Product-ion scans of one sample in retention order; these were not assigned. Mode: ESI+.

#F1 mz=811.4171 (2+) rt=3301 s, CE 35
m/z = 666.187, 679.798, 680.548, 722.644, 736.328, 737.016, 787.874, 788.578, 1164.487, 1165.553
Height = 162, 320, 512, 165, 694, 999, 153, 153, 235, 167

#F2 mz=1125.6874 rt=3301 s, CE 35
m/z = 864.594, 995.436, 996.565, 1038.853, 1039.645, 1066.552, 1067.619, 1097.870, 1106.660, 1107.643
Height = 20, 55, 65, 28, 32, 704, 999, 29, 143, 270

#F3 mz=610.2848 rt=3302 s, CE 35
m/z = 195.103, 365.289, 368.174, 397.299, 398.273, 436.204, 448.217, 449.232, 577.246, 578.264
Height = 148, 126, 127, 997, 244, 123, 999, 246, 238, 88

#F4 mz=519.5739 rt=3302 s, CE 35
m/z = 177.139, 251.246, 267.188, 397.316, 404.321, 417.086, 466.972, 474.923, 502.216, 510.600
Height = 568, 490, 622, 999, 457, 416, 935, 909, 543, 622

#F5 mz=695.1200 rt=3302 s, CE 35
m/z = 367.159, 397.369, 469.575, 501.420, 527.497, 651.672, 662.296, 677.661, 678.369, 681.040
Height = 786, 999, 475, 422, 640, 746, 842, 587, 711, 639

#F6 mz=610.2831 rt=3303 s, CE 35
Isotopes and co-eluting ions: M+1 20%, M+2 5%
m/z = 195.111, 365.240, 368.238, 397.265, 398.267, 436.152, 448.222, 449.236, 577.323, 578.298
Height = 138, 112, 114, 999, 247, 135, 984, 255, 209, 117

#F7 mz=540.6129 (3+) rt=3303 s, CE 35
m/z = 184.968, 408.058, 424.397, 497.360, 505.726, 511.419, 512.373, 527.233, 736.588, 1038.681
Height = 251, 231, 126, 159, 181, 318, 644, 650, 999, 318

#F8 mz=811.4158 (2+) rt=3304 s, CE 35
m/z = 666.514, 680.343, 722.779, 728.090, 736.780, 737.533, 788.567, 793.537, 1164.600, 1165.565
Height = 122, 580, 109, 63, 999, 227, 208, 117, 130, 135

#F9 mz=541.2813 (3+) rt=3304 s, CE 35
m/z = 491.601, 498.040, 509.890, 526.043, 680.430, 736.840
Height = 80, 45, 73, 44, 41, 999

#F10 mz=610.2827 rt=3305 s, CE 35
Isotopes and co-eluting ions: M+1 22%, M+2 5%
m/z = 195.084, 365.292, 368.221, 397.284, 398.250, 436.194, 448.195, 449.202, 577.278, 578.306
Height = 146, 109, 104, 999, 228, 147, 999, 215, 230, 85

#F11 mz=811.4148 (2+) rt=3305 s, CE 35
m/z = 666.193, 680.231, 681.031, 723.049, 736.750, 737.516, 788.470, 1066.584, 1164.566, 1165.586
Height = 133, 423, 201, 205, 999, 367, 227, 86, 108, 198

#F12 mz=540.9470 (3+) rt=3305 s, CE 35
m/z = 491.581, 509.887, 525.806, 680.111, 736.711
Height = 121, 76, 32, 48, 999

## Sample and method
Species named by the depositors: Brassica oleracea var. capitata
Acquired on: LTQ-FT (Thermo Fisher Scientific)
Sample: cultivar: T-767; tissue: leaf; organism: Brassica oleracea var. capitata
Project: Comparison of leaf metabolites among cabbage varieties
